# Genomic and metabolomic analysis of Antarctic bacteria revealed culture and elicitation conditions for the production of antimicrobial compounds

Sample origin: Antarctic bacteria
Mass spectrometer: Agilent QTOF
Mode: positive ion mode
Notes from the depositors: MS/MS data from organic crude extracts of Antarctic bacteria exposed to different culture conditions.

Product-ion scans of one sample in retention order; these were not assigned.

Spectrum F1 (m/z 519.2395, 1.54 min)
106.0655 100
338.0853 79
474.2808 77
256.0886 75
137.0542 69
147.0761 66
261.1183 58
205.1032 58
449.2041 54
354.1529 51
172.0808 51
269.1004 51
149.0999 51
383.1534 49
165.0469 48
151.0694 45
161.0993 45
416.1494 44
217.1196 44
326.1211 43
55.0526 43
214.0633 42
357.1821 41
249.1311 40
224.0992 39
364.1797 38
330.1597 38
385.1465 36
234.0681 36
170.0541 35
239.1171 34
307.1032 34
334.1609 34
241.0874 34
231.9915 34
356.1570 33

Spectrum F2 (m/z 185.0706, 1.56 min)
167.0559 100
185.0676 96
168.0626 22
140.0453 17
157.0714 11
115.0513 7
158.0747 7
131.0688 6
159.0918 5
57.0670 5
120.0755 4
158.0541 4
120.0400 4
169.0509 3
143.0707 3
128.0556 3
146.0899 3
141.0616 3
103.0472 3
145.0751 3
160.0759 3
119.0799 2
130.0575 2

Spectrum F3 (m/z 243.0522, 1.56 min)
200.0698 100
204.0656 88
216.0990 74
228.0907 71
85.0230 65
55.0135 51
199.0143 47
226.1127 41
162.0877 38
186.0833 37
86.0545 31
97.0612 31
176.0827 28
225.0472 28
170.0999 26
188.0630 22
204.0983 20
215.1110 19
128.0693 18
194.0011 13

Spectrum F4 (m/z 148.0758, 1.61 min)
148.0728 100
121.0601 8
122.0910 8
132.0734 7
121.0694 6
120.0771 6
134.0553 5
134.0997 5
96.0400 4
107.0443 4
91.0512 4
108.0763 3
108.0562 3
102.0174 3
107.0804 3
57.0300 3
119.9808 2
133.1718 2
103.0510 2
79.0501 2
106.0626 1
122.0538 1
106.0341 1
77.0359 1

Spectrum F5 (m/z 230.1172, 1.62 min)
184.1059 100
189.1108 93
190.0797 87
202.1147 82
55.0509 53
217.0695 46
216.0931 44
134.0953 44
166.0814 43
172.0710 40
59.0449 39
189.1352 37
160.0825 37
187.1153 35
91.0490 35
147.0719 35
212.1048 35
190.1126 34
131.0689 32
103.0515 31
188.0880 31
162.0762 30
159.0367 30
121.0814 30
152.1381 29
176.0673 28
77.0341 28
186.1240 27
191.0752 27
158.1302 26
147.0551 26
175.0925 25
197.0803 25
186.0811 25
188.0245 24
55.0150 23

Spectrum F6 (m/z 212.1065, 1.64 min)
69.0321 100
197.0834 82
103.0495 71
144.0751 61
197.1000 60
184.1050 60
194.0996 57
198.0884 55
167.0830 44
169.0805 40
158.0580 39
128.0397 33
128.0559 33
168.0730 31
167.0511 31
94.0259 30
117.0675 29
129.0710 29
110.0539 29
142.0643 29
196.0795 28
137.0689 27
115.0511 27
170.0988 26
188.0982 26
91.0523 25
112.1096 25
53.0367 25
141.0713 24
61.0052 23
84.0392 23
156.0612 22
153.0694 22
157.0886 19
98.0543 18
104.0460 17

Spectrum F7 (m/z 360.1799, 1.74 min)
270.1411 100
300.1542 80
103.0326 57
282.1408 50
271.1406 49
314.1633 41
314.1815 39
147.0614 36
254.1488 35
278.1484 31
198.0827 30
215.1424 27
324.1489 27
234.1125 27
69.0658 26
202.0427 23
228.0929 23
162.1055 23
318.1032 22
258.1394 22
217.0590 22
168.0711 22
196.0659 21
343.1687 20
216.0980 20
236.1320 19
91.0507 19
240.1323 19
148.0633 19
92.0518 19
346.1593 19
89.0318 18
251.1242 17
343.2274 17
325.1610 17
296.1620 17

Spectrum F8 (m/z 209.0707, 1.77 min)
181.0707 100
182.0795 23
168.0753 19
170.0859 17
111.0722 16
95.0801 16
182.0529 14
131.0484 13
116.1318 13
70.0605 12
153.0447 12
108.0899 11
82.0608 11
121.0976 10
155.1013 8
195.0473 8
131.0764 6
83.0413 6
181.1259 5
149.1240 5
154.0655 5
99.0340 5
181.1488 5
81.0653 4
136.0336 4
153.0643 4
167.0403 4

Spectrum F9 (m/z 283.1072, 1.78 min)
223.0793 100
265.0867 74
266.1086 36
166.1399 33
167.0491 28
266.1582 25
238.0978 22
255.0589 22
237.0918 20
140.0474 18
237.1607 16
265.1295 15
211.0735 14
249.0971 14
267.1478 13
185.0574 12
167.9981 12
184.0921 11
230.1046 10
96.0788 8
166.0853 8
268.0826 8
217.2345 8
159.0886 7
228.1001 7
84.0418 5
237.7943 3

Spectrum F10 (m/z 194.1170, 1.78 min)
138.0479 100
150.0473 19
167.1199 15
151.0363 15
179.0599 15
167.0594 14
181.0804 13
127.0491 12
152.0668 12
159.1097 10
98.0564 9
137.0882 9
92.0440 9
58.9909 8
176.0986 8
139.0519 7
138.0825 7
169.0688 7
124.0692 6
148.1044 5
69.0664 5
81.0686 4
111.0790 4
124.0320 3
97.0584 3
148.0674 3
181.1531 3
134.0634 2

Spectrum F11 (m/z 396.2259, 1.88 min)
396.2226 100
379.0998 7
238.1362 7
58.0626 6
243.1063 6
96.0882 6
335.1612 5
130.0644 5
209.1613 5
323.1711 4
250.0812 4
240.1364 4
280.7969 3
297.1816 3
268.1880 3
315.1261 3
189.0477 3
384.8024 2
270.1171 2
379.2244 2
378.2085 2
378.1608 2
117.0701 2
300.1114 2
248.1070 2
301.1167 2
278.1494 2
350.1456 1
380.9881 1
259.1272 1
179.0153 1
184.0938 1
379.2740 1
366.1034 1
327.1465 1
212.1032 1

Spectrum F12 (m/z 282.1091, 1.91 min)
282.1086 100
159.0908 9
110.0586 7
239.1294 5
228.0966 4
130.0638 3
111.1029 3
236.2024 3
119.0509 3
215.0856 3
177.1416 3
196.0714 3
256.0634 3
236.1850 3
222.1255 2
254.0742 2
226.0880 2
208.0752 2
267.1433 2
196.0541 2
133.0836 2
172.0379 2
264.1663 2
182.0604 2
247.0918 2
254.1140 2
254.1640 2
230.1149 1
265.1329 1
221.1148 1
209.0797 1
97.0631 1
102.0934 1
129.0644 1
266.1525 1

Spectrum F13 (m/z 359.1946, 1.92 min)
359.1970 100
341.1780 24
301.0853 18
341.1548 16
193.1961 14
259.1236 14
332.2608 13
274.0056 13
244.0901 12
260.0207 11
323.0084 10
277.1922 10
184.1158 10
199.1431 8
242.0796 7
335.1060 7
344.1329 6
130.0626 6
136.0823 6
302.0251 6
334.1278 6
200.1134 5
314.1309 5
334.0558 5
188.9427 5
279.1709 5
316.0905 5
335.0364 5
345.1697 4
223.1243 4
303.0716 4
275.1414 4
316.1689 4
174.9481 4
248.0850 3
295.1718 3

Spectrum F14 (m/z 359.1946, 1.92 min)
91.0542 100
172.9554 93
72.0788 89
142.0643 79
192.0581 75
74.0224 74
245.0982 64
58.9619 60
176.0871 59
115.0525 53
193.0715 52
79.0532 52
110.0947 52
273.1380 48
108.0767 48
167.0639 47
117.0655 46
107.0464 46
263.1152 45
122.0917 44
150.0911 44
259.1270 44
83.0844 44
182.0968 44
329.1808 42
83.0533 41
304.0981 40
70.0643 40
287.1367 39
100.0755 39
93.0680 38
200.0856 38
81.0319 38
69.0312 37
271.0660 36
161.0974 36

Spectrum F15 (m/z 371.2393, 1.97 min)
371.2395 100
219.1425 8
326.1192 8
141.1263 5
329.2445 4
326.1647 4
257.1097 4
356.1103 3
178.0432 3
345.1102 3
357.1476 3
312.1489 3
287.1062 3
346.1676 3
356.1944 2
115.1052 2
329.1561 2
325.1533 2
221.0280 2
145.0399 2
314.1120 2
176.0695 1
355.1834 1
313.1881 1
281.1220 1
170.1614 1
355.1634 1

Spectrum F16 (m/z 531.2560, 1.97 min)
531.2543 100
83.0814 21
277.0952 13
231.0862 12
473.2786 11
332.0377 11
89.0607 10
224.0832 9
160.0347 9
411.3181 8
81.0324 7
124.0806 7
336.1451 7
385.1748 6
373.1903 6
386.2271 5
437.1445 5
417.1565 5
514.2244 5
402.1464 5
401.1902 5
188.0634 5
254.1297 4
293.1359 4
203.0403 4
414.1968 4
500.1795 4
399.1985 4
405.1399 4
517.2614 4
291.1288 4
387.1982 3
344.2063 3
299.2421 3
416.2257 3
515.1559 3

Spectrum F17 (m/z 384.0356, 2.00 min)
384.0372 100
105.0676 76
341.1830 53
370.1018 45
344.1339 42
132.1005 38
342.1699 38
357.1660 37
199.1143 34
72.0820 30
194.1204 28
270.1404 27
226.1363 27
195.1720 26
341.1406 26
150.0873 25
368.8030 25
295.1545 24
339.1176 23
301.1508 22
340.2210 21
166.0860 20
286.1563 20
367.1840 18
246.1503 17

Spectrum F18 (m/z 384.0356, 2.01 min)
125.0965 100
162.0884 76
341.1353 62
256.1278 58
131.0444 57
228.0970 52
234.1252 50
366.2503 49
338.1792 47
152.0406 47
329.1152 45
61.0550 43
298.9812 42
136.0395 41
192.1339 41
293.1795 39
170.1111 39
210.0891 37
305.0832 36
227.1659 36
228.1424 36
384.0361 35
340.2159 34
211.0419 34
343.2268 34
194.0765 34
133.1111 33
212.9468 32
58.0627 32
228.2418 31
239.0217 31
343.1830 30
271.1474 28
55.0565 27
205.1558 27
313.1544 27

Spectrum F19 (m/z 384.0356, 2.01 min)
316.1028 100
134.0949 70
57.0672 67
58.0652 63
105.0681 59
216.0758 43
222.1702 40
138.0534 38
172.0715 34
121.0978 33
151.0154 33
313.2029 32
144.0822 32
180.0759 30
237.0920 30
172.0829 29
123.1113 29
272.0991 28
242.1494 28
188.1418 27
173.0947 26
125.1048 25
118.0390 24
212.2317 24
69.0673 23
80.0486 23
282.0547 23
81.0695 22
348.1743 22
67.0133 21
228.0011 21
121.0616 21
110.9862 20
162.0928 20
236.1391 19
290.1437 19

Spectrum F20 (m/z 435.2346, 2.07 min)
435.2331 100
159.0264 10
145.0390 8
179.1461 8
278.1265 8
264.1883 7
296.1173 6
59.0592 5
385.3112 5
298.0483 5
293.2188 5
279.1327 4
333.1777 3
318.1838 3
418.2448 3
403.4380 2
229.0773 2
351.3629 2
418.1186 2
115.1542 1

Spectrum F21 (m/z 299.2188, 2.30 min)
299.2171 100
159.0859 20
243.0924 15
274.1413 13

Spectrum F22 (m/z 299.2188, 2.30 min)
299.2157 100
181.1085 34
226.0854 26
282.2719 16
283.2189 14
197.1070 11
271.1477 10
188.1030 10
289.1619 10
147.1208 9
164.0792 8
172.9606 8
255.2061 5

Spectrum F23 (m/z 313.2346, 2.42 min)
313.2343 100
313.1537 6
313.1803 3
313.4109 2
313.5395 1

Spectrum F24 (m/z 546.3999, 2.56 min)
529.3630 100
242.2737 75
530.3783 60
403.2126 50
291.2216 44
133.0750 40
89.0540 28
167.0944 23
309.1783 14
134.0046 10
161.1312 10
221.1374 9
165.0821 9
335.2442 7
131.0589 7
511.3358 7
317.2322 7
133.9754 6
485.3249 5
456.3440 3

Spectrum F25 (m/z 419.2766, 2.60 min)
87.0307 100
195.1082 66
133.0778 56
107.0554 46
127.1342 41
85.0880 37
239.1365 37
375.3457 36
332.0359 28
215.1208 24
204.8438 17
409.0688 16
191.1607 15
131.9866 14
375.2655 12

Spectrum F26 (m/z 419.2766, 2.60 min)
89.0474 100
107.0556 99
85.0868 92
60.0345 89
95.0349 63
233.1362 60
57.0563 57
306.2237 50
98.0436 50
79.0406 48
123.0342 42
124.0223 38
67.0407 37
73.0171 36
334.1758 33
241.0760 30
155.0590 30
305.1324 29
71.0747 18
87.0322 17
111.0252 17
199.0504 15
67.0039 13
265.0920 11
237.0821 11

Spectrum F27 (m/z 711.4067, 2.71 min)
711.4105 100
257.2116 1
300.2171 1
310.3275 1
390.3718 1
655.3329 1

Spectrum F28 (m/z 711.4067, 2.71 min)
711.4089 100
655.3427 2
473.2672 1
661.4376 1
151.1097 1
295.1725 1
613.3239 1
436.2378 1
59.0473 1
237.1071 1
643.4131 1
123.1169 1
662.4283 1
536.0157 1
466.2264 1

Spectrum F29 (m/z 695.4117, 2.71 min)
695.4052 100
429.3233 11
641.8184 8
435.1685 7
148.0122 7
572.5364 6
325.0782 6
228.1369 5
680.4564 5
513.2845 3
78.9816 3
295.1725 3
692.5563 3
588.5396 2
650.4088 2
270.3038 2
579.1237 1

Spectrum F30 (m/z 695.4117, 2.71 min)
695.4106 100
572.5445 16
558.5201 11
513.2070 10
251.0609 7
413.3126 7
607.3672 7
91.0509 6
148.0151 6
235.1422 5
311.1116 5
556.5080 5
319.1776 5
435.2185 4
492.4163 4
564.2422 4
554.3398 3
561.3191 3
262.1033 3
633.3159 3
639.3785 2
385.9437 2
484.4114 2
573.5536 2
612.3143 2
376.9149 1
605.8110 1

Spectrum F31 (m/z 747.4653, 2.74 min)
747.4671 100
729.4475 1

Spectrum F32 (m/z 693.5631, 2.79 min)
693.5625 100
174.1223 2
293.1939 2
660.4777 2
499.3130 2
242.2843 1
588.5206 1
689.3139 1
390.1464 1

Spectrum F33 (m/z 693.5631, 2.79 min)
693.5643 100
678.2560 2
148.0121 2
242.2951 2
347.2441 1
679.4249 1
533.9510 1
659.3917 1
286.9002 1
293.1801 1
242.2785 1
314.2687 1
368.8362 1
348.2404 1
417.2165 1
689.6680 1
240.0627 1
365.2701 1
208.9722 1
659.4324 1
676.6359 1
691.7575 1

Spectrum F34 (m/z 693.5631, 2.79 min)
693.5623 100
639.3451 12
148.0085 6
640.3404 5
419.2252 4
95.0848 4
242.2864 4
290.2796 4
395.2317 3
149.0961 3
378.2322 3
107.0864 3
570.5248 3
283.9428 2
600.0998 2
381.1094 2
107.0470 2
357.2530 2
417.2248 2
190.0807 2
303.1217 2
174.1283 2
401.2271 2
270.0670 2
641.3554 2
377.2448 2
352.1487 1
217.0722 1
417.1974 1
616.5124 1
602.4618 1
669.6120 1
385.2037 1
453.1742 1
505.3326 1

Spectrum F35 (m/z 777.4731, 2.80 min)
777.4755 100
497.2747 10
221.0686 8
499.2708 7
321.2620 5
471.2452 5
479.1925 5
132.1046 4
514.2494 4
470.2022 4
500.2697 4
354.2758 3
605.4305 3
734.3663 3
773.5839 3
649.5380 3
760.4551 3
498.2380 2
449.1957 2
356.2932 2
642.3723 2
716.4420 2
427.5013 2
714.3527 2
775.7877 2
619.3981 2
57.0338 1

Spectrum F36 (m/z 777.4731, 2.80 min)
777.4816 100
306.2735 15
497.2606 15
59.0586 14
499.2762 12
470.2262 12
483.2367 11
87.0419 11
242.2792 11
170.0225 11
89.0573 10
271.2617 9
471.2366 9
743.3612 8
204.0354 8
456.3028 8
745.4664 8
469.2513 8
313.1660 7
145.1111 7
377.3042 7
195.0020 6
483.2834 6
264.0886 6
759.4442 6
124.8942 6
349.2737 6
147.0876 6
760.3893 5
485.1745 5
398.7976 5
728.4393 5
398.1408 5
307.1563 5
626.3329 5
733.4379 5

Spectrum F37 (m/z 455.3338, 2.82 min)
455.3343 100

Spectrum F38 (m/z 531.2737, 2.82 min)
119.0854 100
531.2736 73
133.0658 16
307.1131 10
236.1471 9
120.0886 9
111.0408 8
81.0323 7
357.2977 6
246.0898 6
134.0669 6
514.3734 5
217.1194 5
279.1195 5
91.0506 5
514.3485 5
397.1937 4
243.1077 4
187.1022 4
263.1172 4
356.2937 4
500.3508 3
237.1549 3
242.2890 3
235.1428 3
245.1066 3
254.1571 3
185.0984 3
398.1998 3
246.1254 2

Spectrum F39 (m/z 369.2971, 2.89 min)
369.2987 100
143.0809 10
328.2812 3

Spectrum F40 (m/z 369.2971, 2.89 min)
369.2974 100
71.0846 12
175.0838 9
285.2959 7
109.0993 4
229.0158 2
284.2907 2
298.3059 1
